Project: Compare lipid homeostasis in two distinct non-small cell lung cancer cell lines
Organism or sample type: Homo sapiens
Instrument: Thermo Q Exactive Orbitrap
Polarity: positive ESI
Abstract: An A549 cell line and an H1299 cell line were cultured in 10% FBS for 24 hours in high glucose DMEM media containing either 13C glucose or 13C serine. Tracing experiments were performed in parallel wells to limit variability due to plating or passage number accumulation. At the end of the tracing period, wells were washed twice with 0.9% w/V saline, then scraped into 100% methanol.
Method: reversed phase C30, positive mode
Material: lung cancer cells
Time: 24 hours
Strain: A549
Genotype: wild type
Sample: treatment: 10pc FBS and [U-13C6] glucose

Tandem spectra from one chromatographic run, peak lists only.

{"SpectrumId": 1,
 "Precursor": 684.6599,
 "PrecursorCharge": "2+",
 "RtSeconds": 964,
 "peakList": [[86.096, 7], [100.112, 16], [101.116, 6], [105.070, 22], [106.073, 7], [117.070, 14], [131.085, 14], [145.101, 6], [184.073, 100], [185.077, 5], [231.055, 4], [355.297, 5], [365.360, 5], [366.363, 6], [381.384, 7], [382.387, 23], [383.390, 19], [384.326, 30], [384.392, 9], [385.329, 47], [401.353, 9], [402.355, 20], [648.636, 26], [666.601, 7]]}

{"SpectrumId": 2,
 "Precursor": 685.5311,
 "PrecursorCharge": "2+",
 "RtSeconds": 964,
 "peakList": [[105.070, 57], [117.070, 9], [122.096, 7], [131.085, 12], [145.101, 4], [184.073, 17], [355.299, 9], [384.326, 49], [386.341, 100], [401.352, 15], [403.368, 16]]}

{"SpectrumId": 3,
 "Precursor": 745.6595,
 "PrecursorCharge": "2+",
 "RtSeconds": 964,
 "peakList": [[60.081, 9], [69.055, 8], [72.081, 18], [89.107, 16], [105.070, 38], [106.074, 14], [117.070, 20], [117.090, 9], [122.096, 11], [131.086, 11], [184.072, 11], [216.639, 10], [311.694, 9], [384.326, 100], [385.329, 37], [386.341, 31], [387.345, 27], [399.338, 14], [401.352, 65], [409.074, 9], [443.823, 9], [482.947, 11], [505.051, 10], [547.350, 9], [664.587, 16], [665.597, 14]]}

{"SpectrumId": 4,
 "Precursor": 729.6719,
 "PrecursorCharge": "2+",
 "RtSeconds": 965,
 "peakList": [[95.085, 6], [105.070, 45], [117.070, 26], [122.097, 7], [123.572, 5], [127.639, 4], [131.085, 34], [132.089, 6], [145.101, 10], [169.101, 4], [184.073, 15], [187.147, 7], [201.163, 9], [296.628, 5], [307.314, 5], [355.299, 12], [356.303, 10], [383.332, 7], [384.325, 100], [385.329, 55], [401.352, 43], [402.356, 25], [412.358, 50], [429.386, 24], [532.562, 5], [666.593, 9], [693.632, 8], [747.763, 5]]}

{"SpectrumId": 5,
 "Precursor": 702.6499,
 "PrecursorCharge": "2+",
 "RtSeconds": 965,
 "peakList": [[105.070, 51], [117.070, 12], [122.096, 9], [131.085, 18], [145.101, 8], [184.073, 13], [355.298, 11], [356.302, 5], [358.310, 100], [375.336, 27], [384.326, 88], [385.329, 38], [401.352, 38], [402.356, 18], [639.584, 9], [666.603, 6]]}

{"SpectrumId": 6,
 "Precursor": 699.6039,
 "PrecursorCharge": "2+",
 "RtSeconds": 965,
 "peakList": [[53.899, 7], [60.997, 6], [84.280, 7], [84.818, 8], [91.991, 13], [97.048, 7], [100.112, 9], [103.647, 8], [105.070, 44], [131.085, 18], [142.280, 8], [145.102, 8], [184.073, 100], [225.577, 8], [235.001, 9], [355.063, 10], [382.309, 21], [384.324, 53], [399.337, 20], [400.319, 11], [401.352, 23], [417.345, 20], [703.322, 10]]}

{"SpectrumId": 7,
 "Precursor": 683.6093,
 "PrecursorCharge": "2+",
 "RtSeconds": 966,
 "peakList": [[83.085, 6], [95.085, 4], [100.112, 71], [101.115, 20], [105.070, 34], [117.070, 22], [117.139, 12], [118.142, 6], [131.086, 21], [145.101, 12], [173.132, 4], [184.073, 33], [187.148, 5], [355.298, 14], [364.356, 10], [365.361, 25], [366.364, 14], [367.300, 6], [381.383, 42], [382.387, 87], [383.390, 58], [384.326, 100], [401.353, 33], [647.635, 87]]}

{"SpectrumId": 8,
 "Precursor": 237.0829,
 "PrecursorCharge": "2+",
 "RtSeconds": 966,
 "peakList": [[116.968, 100], [134.978, 11], [152.989, 4], [195.036, 41]]}

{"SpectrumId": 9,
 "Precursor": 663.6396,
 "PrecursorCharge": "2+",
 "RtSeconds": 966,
 "peakList": [[56.194, 5], [62.036, 4], [68.058, 5], [73.570, 5], [79.016, 5], [81.380, 6], [85.609, 5], [85.887, 5], [95.505, 6], [100.112, 57], [117.139, 11], [154.034, 5], [218.548, 5], [364.358, 29], [381.383, 100], [495.265, 13], [645.632, 33]]}

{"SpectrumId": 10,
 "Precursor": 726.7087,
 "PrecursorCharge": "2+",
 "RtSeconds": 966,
 "peakList": [[100.112, 40], [103.138, 4], [105.070, 6], [107.669, 5], [132.992, 4], [144.130, 4], [184.073, 7], [214.869, 5], [240.893, 4], [252.629, 5], [255.396, 5], [272.399, 5], [340.889, 4], [364.357, 21], [381.384, 100], [382.312, 7], [399.341, 5], [489.056, 5], [505.184, 6], [538.864, 5], [645.625, 58]]}

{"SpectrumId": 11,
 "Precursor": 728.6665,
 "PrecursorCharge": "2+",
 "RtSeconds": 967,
 "peakList": [[105.070, 23], [117.070, 11], [131.085, 19], [145.101, 6], [184.074, 13], [355.299, 16], [384.325, 100], [401.351, 42], [665.596, 9]]}

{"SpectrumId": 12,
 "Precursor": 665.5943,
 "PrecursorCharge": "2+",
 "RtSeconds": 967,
 "peakList": [[83.085, 6], [100.112, 98], [105.070, 6], [117.139, 22], [131.086, 5], [364.357, 24], [366.372, 22], [381.383, 100], [383.399, 99], [384.326, 11], [647.643, 62]]}

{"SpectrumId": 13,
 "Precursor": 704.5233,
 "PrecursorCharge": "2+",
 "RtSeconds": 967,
 "peakList": [[86.096, 7], [105.070, 68], [106.073, 27], [117.069, 11], [118.073, 5], [122.096, 10], [125.000, 4], [131.085, 14], [132.089, 9], [145.101, 6], [184.073, 93], [355.298, 5], [356.300, 11], [357.305, 5], [358.310, 53], [359.313, 100], [360.316, 55], [375.337, 13], [376.340, 32], [377.344, 16], [384.325, 30], [385.329, 70], [386.332, 47], [387.337, 9], [401.352, 11], [402.356, 29], [403.358, 19], [641.587, 17]]}

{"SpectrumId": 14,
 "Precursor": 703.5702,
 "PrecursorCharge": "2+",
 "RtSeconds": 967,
 "peakList": [[105.070, 77], [106.073, 18], [117.070, 18], [122.096, 10], [131.085, 20], [132.089, 7], [145.101, 8], [184.073, 15], [355.301, 11], [356.302, 13], [358.310, 89], [359.313, 100], [375.336, 20], [376.339, 25], [384.326, 53], [385.329, 90], [386.332, 18], [401.353, 22], [402.355, 43], [403.361, 8], [640.584, 17]]}

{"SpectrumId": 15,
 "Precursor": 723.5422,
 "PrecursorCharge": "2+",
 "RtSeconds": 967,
 "peakList": [[59.049, 15], [59.796, 7], [76.005, 9], [86.096, 33], [88.955, 8], [96.813, 8], [121.944, 9], [146.982, 29], [184.074, 59], [217.809, 9], [348.174, 10], [415.214, 12], [487.828, 10], [540.476, 100], [664.466, 37]]}

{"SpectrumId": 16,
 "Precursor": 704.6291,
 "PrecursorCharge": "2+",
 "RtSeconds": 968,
 "peakList": [[86.096, 9], [105.070, 55], [106.073, 21], [117.070, 9], [118.073, 6], [122.096, 10], [131.085, 15], [132.089, 8], [145.101, 5], [184.073, 100], [185.076, 5], [356.302, 11], [357.305, 6], [358.310, 43], [359.313, 91], [360.316, 49], [375.337, 11], [376.339, 26], [377.343, 13], [384.326, 22], [385.329, 62], [386.332, 45], [401.352, 10], [402.356, 28], [403.359, 19], [641.588, 17], [704.637, 9]]}

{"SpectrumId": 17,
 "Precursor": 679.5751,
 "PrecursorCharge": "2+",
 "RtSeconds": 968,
 "peakList": [[53.011, 3], [56.236, 3], [76.637, 3], [79.676, 4], [84.223, 4], [86.096, 8], [100.112, 15], [103.335, 4], [117.977, 4], [118.937, 4], [123.891, 4], [134.993, 4], [184.073, 70], [185.076, 7], [327.160, 4], [356.254, 4], [375.724, 4], [379.368, 10], [381.383, 14], [643.609, 9], [661.626, 8], [679.574, 100]]}

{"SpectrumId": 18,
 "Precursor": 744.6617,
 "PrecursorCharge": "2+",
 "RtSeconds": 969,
 "peakList": [[52.084, 5], [53.401, 5], [53.697, 6], [54.213, 5], [55.499, 5], [60.081, 9], [105.070, 55], [116.917, 6], [117.070, 13], [122.096, 12], [131.085, 17], [157.101, 8], [188.049, 7], [272.505, 7], [355.299, 13], [382.310, 14], [384.326, 100], [386.341, 73], [399.336, 22], [401.351, 52], [403.367, 16], [417.346, 11], [505.353, 7], [681.583, 9]]}

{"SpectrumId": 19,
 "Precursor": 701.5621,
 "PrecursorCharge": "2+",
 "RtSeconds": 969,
 "peakList": [[86.096, 4], [105.070, 23], [117.070, 12], [131.085, 17], [145.101, 7], [184.073, 46], [355.299, 14], [367.298, 6], [384.326, 100], [401.352, 43], [665.598, 9]]}

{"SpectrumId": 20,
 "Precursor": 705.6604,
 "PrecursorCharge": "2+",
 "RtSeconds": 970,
 "peakList": [[86.096, 9], [105.070, 12], [106.073, 8], [184.073, 100], [185.076, 11], [358.309, 4], [359.313, 16], [360.315, 17], [361.321, 7], [385.329, 7], [386.332, 11], [642.588, 5]]}

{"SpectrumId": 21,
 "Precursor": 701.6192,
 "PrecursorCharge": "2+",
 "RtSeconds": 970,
 "peakList": [[105.070, 25], [117.070, 13], [131.085, 18], [145.101, 6], [184.073, 44], [355.299, 15], [367.299, 5], [384.326, 100], [401.352, 46], [665.596, 7]]}

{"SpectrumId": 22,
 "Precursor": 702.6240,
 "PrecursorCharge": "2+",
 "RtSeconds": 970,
 "peakList": [[105.070, 47], [117.070, 12], [122.096, 9], [131.085, 15], [145.101, 5], [184.073, 15], [355.299, 11], [356.302, 4], [358.310, 100], [375.337, 29], [384.325, 76], [385.329, 30], [401.352, 38], [402.355, 12], [639.580, 11]]}

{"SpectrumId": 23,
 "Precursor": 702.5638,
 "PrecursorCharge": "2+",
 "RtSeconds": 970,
 "peakList": [[105.070, 51], [117.070, 11], [122.096, 7], [131.086, 15], [145.101, 6], [184.074, 17], [355.298, 10], [358.310, 100], [375.337, 25], [384.326, 75], [385.329, 29], [401.352, 35], [402.356, 12], [639.582, 10], [666.596, 4]]}

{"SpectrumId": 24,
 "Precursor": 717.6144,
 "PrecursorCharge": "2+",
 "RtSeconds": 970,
 "peakList": [[60.081, 10], [86.096, 9], [105.070, 48], [106.073, 5], [117.070, 7], [122.096, 9], [131.085, 10], [145.101, 5], [184.073, 100], [185.077, 6], [355.299, 10], [356.302, 6], [358.310, 30], [359.313, 30], [372.327, 8], [375.335, 9], [376.342, 5], [382.308, 6], [384.326, 42], [385.329, 22], [386.340, 11], [387.344, 18], [399.336, 6], [401.351, 20], [402.355, 14], [404.371, 5], [417.346, 8], [640.590, 7]]}

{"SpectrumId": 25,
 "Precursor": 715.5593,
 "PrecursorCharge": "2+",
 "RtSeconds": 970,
 "peakList": [[59.061, 7], [86.096, 7], [105.070, 7], [184.073, 100], [384.325, 7], [385.327, 5]]}

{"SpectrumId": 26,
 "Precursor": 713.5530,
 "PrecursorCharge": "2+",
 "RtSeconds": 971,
 "peakList": [[86.096, 7], [184.073, 100], [414.372, 5]]}

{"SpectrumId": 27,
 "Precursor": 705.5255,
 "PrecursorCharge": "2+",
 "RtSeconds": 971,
 "peakList": [[86.096, 7], [105.070, 10], [106.073, 5], [184.073, 100], [185.076, 11], [358.309, 5], [359.313, 15], [360.316, 14], [361.319, 6], [385.327, 9], [386.332, 11], [387.336, 4], [403.360, 4]]}

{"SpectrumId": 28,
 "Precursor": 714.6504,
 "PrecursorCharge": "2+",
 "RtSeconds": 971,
 "peakList": [[58.065, 10], [86.096, 8], [105.070, 11], [184.073, 100], [185.077, 9], [358.309, 10], [384.326, 26], [386.341, 11], [401.354, 12]]}

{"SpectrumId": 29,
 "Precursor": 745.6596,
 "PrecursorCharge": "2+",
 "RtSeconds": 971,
 "peakList": [[52.682, 9], [58.570, 8], [60.081, 9], [63.889, 7], [64.530, 8], [68.076, 9], [72.081, 22], [88.493, 8], [89.107, 31], [105.070, 42], [105.955, 9], [117.070, 9], [131.086, 19], [184.073, 18], [355.298, 11], [384.325, 100], [385.328, 32], [386.341, 39], [387.344, 32], [401.352, 53], [402.357, 17], [665.604, 18]]}

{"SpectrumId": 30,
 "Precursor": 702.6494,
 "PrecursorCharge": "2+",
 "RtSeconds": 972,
 "peakList": [[105.070, 47], [117.070, 13], [122.096, 5], [131.085, 12], [145.101, 5], [184.073, 12], [355.300, 11], [356.302, 4], [358.310, 100], [367.298, 4], [375.336, 25], [384.326, 72], [385.329, 27], [401.352, 33], [402.355, 12], [639.583, 10]]}
